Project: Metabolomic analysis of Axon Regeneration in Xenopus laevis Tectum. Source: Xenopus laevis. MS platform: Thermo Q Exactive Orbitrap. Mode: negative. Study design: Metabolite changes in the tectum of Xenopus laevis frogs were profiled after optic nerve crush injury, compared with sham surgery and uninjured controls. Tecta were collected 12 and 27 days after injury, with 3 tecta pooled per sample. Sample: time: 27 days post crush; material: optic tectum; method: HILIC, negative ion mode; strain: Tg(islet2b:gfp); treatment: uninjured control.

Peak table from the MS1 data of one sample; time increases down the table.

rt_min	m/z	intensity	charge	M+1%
2.58	197.8026	1.4e4	-	-
2.58	264.9348	1.2e4	-	-
2.58	191.8546	1.2e4	-	-
2.58	196.9466	1.2e4	-	-
2.58	146.9378	1.2e4	-	-
2.58	195.8056	1.0e4	-	-
2.58	182.8962	9.6e3	-	-
2.58	163.8387	9.5e3	-	-
2.58	219.8552	8.8e3	-	-
2.58	119.9459	8.7e3	-	-
2.58	226.8012	7.6e3	-	-
2.58	146.9651	7.3e3	-	-
2.58	170.9435	7.0e3	-	-
2.58	136.9089	6.9e3	-	-
2.58	288.0878	6.8e3	-	-
2.58	157.8623	6.5e3	-	-
2.58	126.8799	6.5e3	-	-
2.58	163.8462	6.4e3	-	-
2.58	173.0937	5.7e3	-	-
2.58	188.9326	4.9e3	-	-
2.58	286.0895	4.9e3	-	-
2.58	172.1089	4.2e3	-	-
2.59	107.9927	3.2e4	-	-
2.59	194.9881	2.6e4	-	-
2.66	93.0067	5.1e4	-	-
2.66	128.9586	4.8e4	-	-
2.66	107.9927	4.7e4	-	-
2.66	102.9557	1.9e4	-	-
2.66	118.0136	1.3e4	-	-
2.66	104.9528	7.5e3	-	-
2.66	169.8344	4.6e3	-	-
2.66	447.6730	3.3e3	-	-
2.72	198.8079	6.5e4	-	-
2.72	139.0010	6.4e4	-	-
2.72	257.8194	5.9e4	-	-
2.72	255.8223	5.6e4	-	-
2.72	196.8109	5.0e4	1	9
2.72	148.0065	4.8e4	-	-
2.72	159.8686	3.5e4	-	-
2.72	135.9700	3.0e4	-	-
2.72	259.8164	2.1e4	-	-
2.72	231.0709	1.1e4	-	-
2.72	180.8780	8.5e3	-	-
2.72	118.9297	6.3e3	-	-
2.72	107.9846	5.7e3	-	-
2.72	179.8397	4.9e3	-	-
2.72	265.8512	4.2e3	-	-
2.73	235.9260	6.6e4	-	-
2.73	137.0082	6.0e4	-	-
2.73	170.8702	4.0e4	-	-
2.73	180.9724	3.8e4	-	-
2.73	164.0040	3.3e4	-	-
2.73	172.8671	3.0e4	-	-
2.73	146.9377	2.8e4	-	-
2.73	248.9606	2.7e4	-	-
2.73	176.8167	2.6e4	-	-
2.73	105.9593	2.6e4	-	-
2.73	224.8266	1.9e4	-	-
2.73	127.8963	1.8e4	-	-
2.73	224.8033	1.7e4	-	-
2.73	225.8970	1.7e4	-	-
2.73	321.1030	1.6e4	-	-
2.73	138.0046	1.6e4	-	-
2.73	222.8296	1.4e4	-	-
2.73	215.8682	1.4e4	-	-
2.73	102.9556	1.4e4	-	-
2.73	316.9482	1.2e4	-	-
2.73	226.8014	1.2e4	-	-
2.73	387.0783	1.0e4	-	-
2.73	126.8799	1.0e4	-	-
2.73	196.9465	9.6e3	-	-
2.73	232.7633	9.5e3	-	-
2.73	332.9222	9.5e3	-	-
2.73	217.8652	9.3e3	-	-
2.73	314.7291	9.3e3	-	-
2.73	310.7335	9.1e3	-	-
2.73	258.9160	8.9e3	-	-
2.73	408.1795	8.7e3	-	-
2.73	157.8623	8.5e3	-	-
2.73	199.7996	8.5e3	-	-
2.73	384.9359	8.3e3	-	-
2.73	346.1870	8.3e3	-	-
2.73	288.0881	7.9e3	-	-
2.73	180.8129	7.7e3	-	-
2.73	163.8461	6.9e3	-	-
2.73	181.8368	6.1e3	-	-
2.73	128.8770	6.1e3	-	-
2.73	212.8343	5.9e3	-	-
2.73	226.8237	5.8e3	-	-
2.73	204.9436	5.5e3	-	-
2.73	159.8779	5.3e3	-	-
2.73	194.9238	5.1e3	-	-
2.73	90.0085	4.8e3	-	-
2.73	197.8893	4.7e3	-	-
2.73	182.8099	4.5e3	-	-
2.73	183.9196	4.2e3	-	-
2.73	126.9040	4.1e3	-	-
2.73	87.7212	4.1e3	-	-
2.73	165.8357	3.8e3	-	-
2.73	265.7501	3.5e3	-	-
2.73	536.0655	3.5e3	-	-
2.73	212.8816	3.4e3	-	-
2.75	312.7314	9.1e3	-	-
2.79	159.8592	5.0e3	-	-
2.79	143.8642	4.1e3	-	-
2.80	190.9279	6.9e4	-	-
2.80	173.0844	6.5e4	-	-
2.80	139.0010	5.9e4	-	-
2.80	172.0833	4.9e4	-	-
2.80	159.8686	3.9e4	-	-
2.80	174.0940	3.9e4	-	-
2.80	257.8193	3.8e4	-	-
2.80	255.8222	3.6e4	-	-
2.80	144.9909	3.5e4	-	-
2.80	158.8459	2.9e4	-	-
2.80	164.0040	2.9e4	-	-
2.80	166.8324	1.7e4	-	-
2.80	178.8797	1.6e4	-	-
2.80	189.9310	1.6e4	-	-
2.80	132.8693	1.5e4	-	-
2.80	191.8546	1.4e4	-	-
2.80	161.8416	1.3e4	-	-
2.80	129.9748	1.1e4	-	-
2.80	132.8690	1.1e4	-	-
2.80	132.8632	1.1e4	-	-
2.80	219.8551	1.0e4	-	-
2.80	275.8243	9.6e3	-	-
2.80	185.8651	8.2e3	-	-
2.80	199.7995	7.8e3	-	-
2.80	179.9022	7.4e3	-	-
2.80	161.8491	7.0e3	-	-
2.80	286.0892	6.5e3	-	-
2.80	308.9643	5.6e3	-	-
2.80	432.0968	5.6e3	-	-
2.80	207.9182	5.5e3	-	-
2.80	471.7098	5.1e3	-	-
2.80	218.0877	4.7e3	-	-
2.80	301.1002	4.4e3	-	-
2.80	181.8993	3.7e3	-	-
2.80	484.2643	3.6e3	-	-
2.80	277.8213	3.4e3	-	-
2.82	172.0840	3.2e4	-	-
2.82	197.8026	2.0e4	-	-
2.82	105.0182	1.8e4	-	-
2.82	221.8522	1.7e4	-	-
2.82	195.8055	1.5e4	-	-
2.82	118.0135	1.3e4	-	-
2.82	259.8164	1.3e4	-	-
2.82	445.6756	1.2e4	-	-
2.82	196.9465	9.3e3	-	-
2.82	87.7247	7.9e3	-	-
2.82	195.8040	6.8e3	-	-
2.82	104.9527	6.0e3	-	-
2.82	395.1760	4.7e3	-	-
2.82	238.8582	4.5e3	-	-
2.82	182.8995	4.3e3	-	-
2.85	177.8648	2.1e4	-	-
2.85	159.0066	3.8e3	-	-
2.89	267.7482	4.3e3	-	-
2.91	190.9279	4.6e4	-	-
2.91	135.9700	1.9e4	-	-
2.91	137.0082	8.2e3	-	-
2.91	312.7315	7.6e3	-	-
2.91	314.7292	7.0e3	-	-
2.96	257.8194	6.8e4	-	-
2.96	255.8223	5.9e4	-	-
2.96	82.9707	5.8e4	-	-
2.96	135.9700	3.2e4	-	-
2.96	224.8033	2.9e4	-	-
2.96	164.0040	2.7e4	-	-
2.96	191.8547	1.8e4	-	-
2.96	259.8165	1.6e4	-	-
2.96	195.8156	1.3e4	-	-
2.96	185.8652	1.2e4	-	-
2.96	467.7159	1.1e4	-	-
2.96	423.2076	1.0e4	-	-
2.96	172.1111	8.7e3	-	-
2.96	288.0880	8.5e3	-	-
2.96	172.0272	8.0e3	-	-
2.96	131.0353	7.9e3	-	-
2.96	207.9182	7.3e3	-	-
2.96	159.8780	6.8e3	-	-
2.96	117.0196	6.4e3	-	-
2.96	126.9040	5.0e3	-	-
2.96	789.4937	4.8e3	-	-
2.96	208.8265	4.8e3	-	-
2.96	172.1470	4.6e3	-	-
2.96	112.9726	4.6e3	-	-
2.96	197.8364	4.3e3	-	-
2.96	143.8642	4.2e3	-	-
2.96	252.0142	3.9e3	-	-
2.96	245.8529	3.6e3	-	-
2.96	128.8771	3.4e3	-	-
2.98	197.8131	1.4e4	-	-
2.98	126.8800	6.9e3	-	-
2.98	264.1356	6.5e3	-	-
2.98	302.0285	5.1e3	-	-
2.99	68.9944	6.1e4	-	-
2.99	144.9909	3.9e4	-	-
2.99	148.9516	1.6e4	-	-
2.99	353.0762	7.6e3	-	-
2.99	173.8282	5.9e3	-	-
3.03	172.0834	4.0e4	-	-
3.03	172.0904	2.2e4	-	-
3.03	173.0937	8.2e3	-	-
3.03	264.9345	6.3e3	-	-
3.03	286.0894	6.0e3	-	-
3.03	136.8644	4.1e3	-	-
3.05	198.8079	5.6e4	1	12
3.05	245.9888	4.5e3	-	-
3.06	135.9699	1.7e4	-	-
3.06	105.0181	1.3e4	-	-
3.06	265.1481	9.1e3	-	-
3.06	181.8603	8.6e3	-	-
3.06	498.2802	6.4e3	-	-
3.06	172.0630	4.6e3	-	-
3.06	102.9009	4.4e3	-	-
3.12	197.8025	2.0e4	-	-
3.12	262.9762	1.6e4	-	-
3.12	169.8344	4.4e3	-	-
3.12	789.5159	3.8e3	-	-
3.13	180.9725	7.0e4	-	-
3.13	91.0040	6.3e4	-	-
3.13	139.0010	6.0e4	-	-
3.13	125.8992	6.0e4	-	-
3.13	142.8957	5.9e4	-	-
3.13	178.8149	5.6e4	-	-
3.13	159.8686	5.5e4	-	-
3.13	437.6876	5.5e4	-	-
3.13	186.0014	5.4e4	-	-
3.13	328.1281	5.2e4	1	20
3.13	172.8672	4.9e4	-	-
3.13	166.8325	4.9e4	-	-
3.13	219.8551	4.7e4	-	-
3.13	300.0971	4.6e4	1	11
3.13	309.9586	4.5e4	-	-
3.13	345.1837	4.2e4	1	24
3.13	222.0801	4.0e4	-	-
3.13	260.1407	3.8e4	-	-
3.13	248.9606	3.8e4	-	-
3.13	176.8167	3.7e4	-	-
3.13	125.8981	3.7e4	-	-
3.13	232.1090	3.7e4	-	-
3.13	298.0967	3.6e4	-	-
3.13	206.0125	3.6e4	-	-
3.13	314.1126	3.6e4	-	-
3.13	445.6758	3.4e4	-	-
3.13	146.9377	3.4e4	-	-
3.13	224.8034	3.3e4	-	-
3.13	182.8961	3.2e4	-	-
3.13	191.8546	3.2e4	-	-
3.13	197.8124	3.2e4	-	-
3.13	194.9881	3.1e4	-	-
3.13	164.0041	3.0e4	-	-
3.13	197.8030	3.0e4	-	-
3.13	214.8797	3.0e4	-	-
3.13	236.0959	2.9e4	-	-
3.13	195.8057	2.9e4	-	-
3.13	418.0812	2.8e4	1	17
3.13	153.9913	2.8e4	-	-
3.13	270.0655	2.7e4	-	-
3.13	110.9989	2.7e4	-	-
3.13	218.8169	2.7e4	-	-
3.13	259.8164	2.6e4	-	-
3.13	246.1249	2.6e4	-	-
3.13	129.9749	2.5e4	-	-
3.13	105.9593	2.5e4	-	-
3.13	250.1117	2.4e4	-	-
3.13	118.0135	2.4e4	-	-
3.13	127.8963	2.3e4	-	-
3.13	231.9316	2.3e4	-	-
3.13	321.1030	2.2e4	-	-
3.13	284.0811	2.1e4	-	-
3.13	413.6502	2.1e4	-	-
3.13	185.8651	2.0e4	-	-
3.13	144.8940	2.0e4	-	-
3.13	287.0784	1.9e4	-	-
3.13	249.0994	1.9e4	-	-
3.13	126.9349	1.9e4	-	-
3.13	325.1846	1.8e4	-	-
3.13	130.9557	1.8e4	-	-
3.13	121.0033	1.7e4	-	-
3.13	277.1308	1.7e4	-	-
3.13	318.0873	1.7e4	-	-
3.13	102.9557	1.7e4	-	-
3.13	263.1152	1.6e4	-	-
3.13	182.9880	1.6e4	-	-
3.13	177.8441	1.6e4	-	-
3.13	467.7158	1.6e4	-	-
3.13	144.8927	1.6e4	-	-
3.13	293.0895	1.6e4	-	-
3.13	316.9481	1.5e4	-	-
3.13	203.8440	1.5e4	-	-
3.13	219.0905	1.5e4	-	-
3.13	192.9284	1.5e4	-	-
3.13	469.7127	1.5e4	-	-
3.13	273.8274	1.5e4	-	-
3.13	411.6534	1.5e4	-	-
3.13	161.8490	1.5e4	-	-
3.13	204.9437	1.5e4	-	-
3.13	231.0709	1.4e4	-	-
3.13	163.8462	1.4e4	-	-
3.13	98.9056	1.4e4	-	-
3.13	138.0047	1.4e4	-	-
3.13	275.8243	1.4e4	-	-
3.13	226.8016	1.4e4	-	-
3.13	91.0052	1.4e4	-	-
3.13	179.9022	1.3e4	-	-
3.13	246.8051	1.3e4	-	-
3.13	159.8444	1.3e4	-	-
3.13	209.0614	1.3e4	-	-
3.13	180.8130	1.3e4	-	-
3.13	368.0843	1.3e4	-	-
3.13	88.0027	1.3e4	-	-
3.13	202.8021	1.3e4	-	-
3.13	126.8800	1.3e4	-	-
3.13	236.0807	1.3e4	-	-
3.13	157.8622	1.3e4	-	-
3.13	91.0049	1.2e4	-	-
3.13	124.9540	1.2e4	-	-
3.13	195.8044	1.2e4	-	-
3.13	408.1796	1.2e4	-	-
3.13	179.8414	1.2e4	-	-
3.13	222.8111	1.2e4	-	-
3.13	157.9668	1.2e4	-	-
3.13	119.9459	1.1e4	-	-
3.13	91.0113	1.1e4	-	-
3.13	415.6473	1.1e4	-	-
3.13	104.9527	1.1e4	-	-
3.13	169.8734	1.1e4	-	-
3.13	188.9327	1.1e4	-	-
3.13	100.9038	1.0e4	-	-
3.13	300.0315	1.0e4	-	-
3.13	208.8264	1.0e4	-	-
3.13	436.0717	1.0e4	-	-
3.13	433.2363	1.0e4	-	-
3.13	471.7099	1.0e4	-	-
3.13	211.8305	1.0e4	-	-
3.13	258.9161	1.0e4	-	-
3.13	182.8099	1.0e4	-	-
3.13	257.0467	9.8e3	-	-
3.13	118.9297	9.7e3	-	-
3.13	332.9223	9.5e3	-	-
3.13	171.8703	9.4e3	-	-
3.13	197.8893	9.2e3	-	-
3.13	224.0772	9.1e3	-	-
3.13	90.9979	9.1e3	-	-
3.13	311.1689	8.9e3	-	-
3.13	252.1088	8.9e3	-	-
3.13	506.7080	8.8e3	-	-
3.13	146.9075	8.7e3	-	-
3.13	210.8235	8.6e3	-	-
3.13	114.0163	8.5e3	-	-
3.13	238.8581	8.5e3	-	-
3.13	199.7990	8.3e3	-	-
3.13	90.9934	8.2e3	-	-
3.13	302.0288	8.2e3	-	-
3.13	87.7218	8.2e3	-	-
3.13	131.0353	8.2e3	-	-
3.13	504.7114	8.1e3	-	-
3.13	245.9474	8.1e3	-	-
3.13	150.9407	7.9e3	-	-
3.13	131.9893	7.9e3	-	-
3.13	108.9345	7.5e3	-	-
3.13	190.0036	7.5e3	-	-
3.13	379.1086	7.3e3	-	-
3.13	209.0039	7.3e3	-	-
3.13	98.9479	7.2e3	-	-
3.13	213.8026	7.2e3	-	-
3.13	135.0748	7.1e3	-	-
3.13	181.8368	7.0e3	-	-
3.13	141.8671	6.9e3	-	-
3.13	311.9559	6.7e3	-	-
3.13	216.8768	6.7e3	-	-
3.13	272.0624	6.7e3	-	-
3.13	238.0931	6.6e3	-	-
3.13	405.2049	6.4e3	-	-
3.13	287.1517	6.4e3	-	-
3.13	181.8993	6.2e3	-	-
3.13	308.1714	6.2e3	-	-
3.13	192.0508	5.9e3	-	-
3.13	144.0558	5.6e3	-	-
3.13	508.7051	5.6e3	-	-
3.13	447.6728	5.5e3	-	-
3.13	154.9228	5.4e3	-	-
3.13	138.0187	5.4e3	-	-
3.13	245.7927	5.3e3	-	-
3.13	536.0653	5.2e3	-	-
3.13	248.8871	5.2e3	-	-
3.13	228.7985	5.1e3	-	-
3.13	459.1768	5.1e3	-	-
3.13	217.8653	5.1e3	-	-
3.13	452.6799	5.0e3	-	-
3.13	429.1450	4.9e3	-	-
3.13	145.9408	4.9e3	-	-
3.13	197.8360	4.6e3	-	-
3.13	419.2206	4.5e3	-	-
3.13	252.0144	4.4e3	-	-
3.13	333.9949	4.3e3	-	-
3.13	87.7213	4.3e3	-	-
